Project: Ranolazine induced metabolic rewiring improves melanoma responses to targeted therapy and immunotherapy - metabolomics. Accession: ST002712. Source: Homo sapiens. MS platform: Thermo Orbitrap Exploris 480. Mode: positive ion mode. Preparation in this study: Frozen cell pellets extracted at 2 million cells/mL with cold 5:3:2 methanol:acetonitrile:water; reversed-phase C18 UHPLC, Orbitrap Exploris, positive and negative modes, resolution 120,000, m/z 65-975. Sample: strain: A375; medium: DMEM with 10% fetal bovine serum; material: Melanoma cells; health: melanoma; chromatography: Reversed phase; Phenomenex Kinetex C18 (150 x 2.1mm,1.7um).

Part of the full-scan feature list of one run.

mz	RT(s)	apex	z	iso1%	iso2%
105.520	1	5.3e5	-	-	-
210.468	1	1.0e5	-	-	-
140.981	1	7.8e4	-	-	-
252.937	1	5.5e4	-	-	-
183.988	2	7.1e5	1	8	-
109.023	2	6.9e5	-	-	-
115.964	2	5.5e5	-	-	-
138.480	2	4.1e5	-	-	-
305.899	2	4.0e5	-	-	-
100.014	2	3.5e5	-	-	-
181.988	2	3.1e5	-	-	-
101.020	2	2.2e5	-	-	-
286.892	2	1.8e5	-	-	-
77.001	2	1.2e5	-	-	-
169.977	2	1.0e5	-	-	-
104.522	2	9.1e4	-	-	-
125.964	2	7.9e4	-	-	-
122.964	2	6.8e4	-	-	-
78.499	2	5.7e4	-	-	-
169.006	2	5.3e4	-	-	-
181.993	2	5.0e4	-	-	-
90.007	2	7.9e5	-	-	-
105.520	2	7.2e5	-	-	-
126.972	2	6.7e5	-	-	-
111.969	2	5.8e5	-	-	-
112.967	2	3.3e5	-	-	-
97.969	2	2.9e5	-	-	-
113.029	2	2.7e5	-	-	-
157.974	2	2.0e5	-	-	-
119.029	2	2.0e5	-	-	-
246.862	2	1.6e5	-	-	-
77.500	2	1.5e5	-	-	-
160.006	2	1.3e5	-	-	-
92.014	2	1.2e5	-	-	-
173.985	2	1.2e5	-	-	-
125.536	2	1.2e5	-	-	-
100.932	2	1.1e5	-	-	-
197.001	2	1.1e5	-	-	-
112.029	2	1.1e5	-	-	-
78.500	2	1.1e5	-	-	-
277.860	2	9.0e4	-	-	-
119.517	2	8.4e4	-	-	-
177.980	2	8.0e4	-	-	-
457.171	2	8.0e4	-	-	-
69.495	2	7.3e4	-	-	-
109.524	2	7.1e4	-	-	-
153.993	2	4.9e4	-	-	-
115.042	2	4.8e4	-	-	-
328.915	2	4.9e5	-	-	-
167.999	2	4.3e5	-	-	-
318.887	2	1.4e5	-	-	-
87.506	2	1.1e5	-	-	-
96.011	2	9.9e4	-	-	-
158.972	2	7.8e4	-	-	-
86.506	2	7.6e4	-	-	-
320.884	2	5.8e4	-	-	-
251.929	2	5.1e4	-	-	-
99.012	2	7.5e5	-	-	-
140.962	2	4.5e5	-	-	-
195.993	2	4.4e5	-	-	-
285.894	2	3.1e5	-	-	-
116.524	2	3.0e5	-	-	-
200.996	2	2.3e5	-	-	-
247.943	2	2.1e5	-	-	-
155.974	2	1.7e5	-	-	-
160.964	2	1.7e5	-	-	-
271.917	2	1.5e5	-	-	-
264.873	2	1.4e5	-	-	-
201.991	2	1.2e5	-	-	-
72.937	2	1.0e5	-	-	-
336.803	2	9.7e4	-	-	-
133.927	2	8.9e4	-	-	-
318.792	2	8.2e4	-	-	-
503.158	2	7.6e4	-	-	-
213.946	2	6.8e4	-	-	-
94.012	2	6.5e4	-	-	-
303.904	2	6.4e4	-	-	-
125.530	2	6.2e4	-	-	-
68.495	2	6.0e4	-	-	-
186.112	2	5.8e4	-	-	-
84.960	2	5.6e4	-	-	-
300.921	2	5.4e4	-	-	-
170.469	2	4.5e4	-	-	-
144.982	3	8.4e5	-	-	-
223.988	3	5.2e5	1	9	-
100.014	3	3.4e5	-	-	-
99.011	3	3.3e5	-	-	-
194.115	3	2.1e5	-	-	-
160.973	3	1.0e5	-	-	-
193.989	3	9.9e4	-	-	-
86.006	3	9.4e4	-	-	-
118.029	3	8.7e4	-	-	-
235.960	3	6.9e4	-	-	-
283.227	3	5.5e4	-	-	-
151.096	3	4.8e4	-	-	-
113.029	3	2.5e5	-	-	-
170.488	3	7.9e4	-	-	-
128.951	3	7.8e4	-	-	-
138.995	3	5.7e4	-	-	-
168.999	3	4.9e4	-	-	-
137.964	3	6.3e4	-	-	-
295.871	3	6.3e4	-	-	-
196.994	3	5.9e4	-	-	-
249.939	3	4.7e4	-	-	-
96.011	3	7.5e4	-	-	-
127.972	3	6.2e4	-	-	-
119.014	3	6.1e4	-	-	-
224.989	3	5.9e4	-	-	-
166.107	3	5.1e4	-	-	-
185.117	3	5.1e4	-	-	-
225.185	3	5.0e4	-	-	-
136.076	3	4.9e4	-	-	-
72.044	3	4.8e4	-	-	-
178.991	4	1.7e5	-	-	-
181.996	4	8.8e4	-	-	-
192.115	4	6.9e4	-	-	-
174.957	4	5.9e4	-	-	-
155.082	4	5.7e4	-	-	-
158.081	4	5.7e4	-	-	-
279.159	4	5.2e4	-	-	-
98.016	4	1.0e5	-	-	-
298.086	4	7.6e4	-	-	-
143.070	4	5.8e4	-	-	-
225.196	4	5.8e4	-	-	-
161.096	4	4.4e4	-	-	-
100.014	4	2.0e5	-	-	-
182.962	4	1.4e5	-	-	-
201.976	4	9.1e4	-	-	-
112.519	4	8.2e4	-	-	-
129.102	4	6.4e4	-	-	-
267.232	4	5.7e4	-	-	-
183.102	4	6.5e4	-	-	-
403.215	4	6.4e4	-	-	-
81.070	4	5.9e4	-	-	-
117.055	4	5.6e4	-	-	-
130.123	4	5.1e4	-	-	-
168.102	4	4.9e4	-	-	-
370.355	4	4.6e4	-	-	-
172.956	5	7.3e5	-	-	-
200.972	5	3.3e5	-	-	-
87.506	5	6.3e4	-	-	-
182.990	5	5.9e4	-	-	-
243.159	5	4.4e4	-	-	-
85.076	5	6.3e4	-	-	-
181.122	5	4.4e4	-	-	-
171.101	5	6.3e4	-	-	-
295.227	5	5.0e4	-	-	-
67.996	6	7.5e4	-	-	-
189.980	6	6.4e4	-	-	-
156.066	6	4.4e4	-	-	-
114.027	6	6.9e4	-	-	-
112.520	6	6.4e4	-	-	-
224.465	6	4.4e4	-	-	-
139.112	6	5.0e4	-	-	-
114.091	6	4.7e4	-	-	-
171.101	6	5.5e4	-	-	-
181.996	6	4.5e4	-	-	-
243.195	6	4.4e4	-	-	-
163.133	7	5.4e4	-	-	-
139.075	7	5.1e4	-	-	-
98.060	7	5.1e4	-	-	-
85.029	7	4.7e4	-	-	-
251.201	7	4.7e4	-	-	-
160.972	7	4.6e4	-	-	-
127.112	7	5.2e4	-	-	-
165.091	7	4.8e4	-	-	-
139.003	7	5.1e4	-	-	-
119.029	8	5.9e4	-	-	-
72.044	8	4.6e4	-	-	-
283.227	8	4.4e4	-	-	-
403.249	9	6.0e4	-	-	-
112.520	9	4.8e4	-	-	-
106.520	9	4.6e4	-	-	-
217.191	10	4.4e4	-	-	-
95.044	10	4.4e4	-	-	-
88.023	11	6.4e4	-	-	-
91.054	12	4.9e4	-	-	-
303.884	12	6.7e4	-	-	-
214.180	12	5.3e4	-	-	-
227.410	13	9.8e4	-	-	-
211.133	13	4.8e4	-	-	-
166.107	14	4.6e4	-	-	-
171.138	14	6.6e4	-	-	-
159.965	14	5.8e4	-	-	-
211.169	14	5.0e4	-	-	-
403.215	14	5.0e4	-	-	-
403.219	14	4.3e4	-	-	-
185.117	15	4.3e4	-	-	-
149.956	16	7.0e4	-	-	-
255.196	16	4.5e4	-	-	-
183.988	16	6.1e4	-	-	-
187.133	16	5.4e4	-	-	-
133.079	17	5.6e4	-	-	-
149.023	17	5.0e4	-	-	-
110.522	18	1.2e5	-	-	-
70.514	18	4.5e4	-	-	-
171.102	19	5.2e4	-	-	-
153.127	19	5.0e4	-	-	-
99.081	19	6.2e4	-	-	-
146.081	19	5.4e4	-	-	-
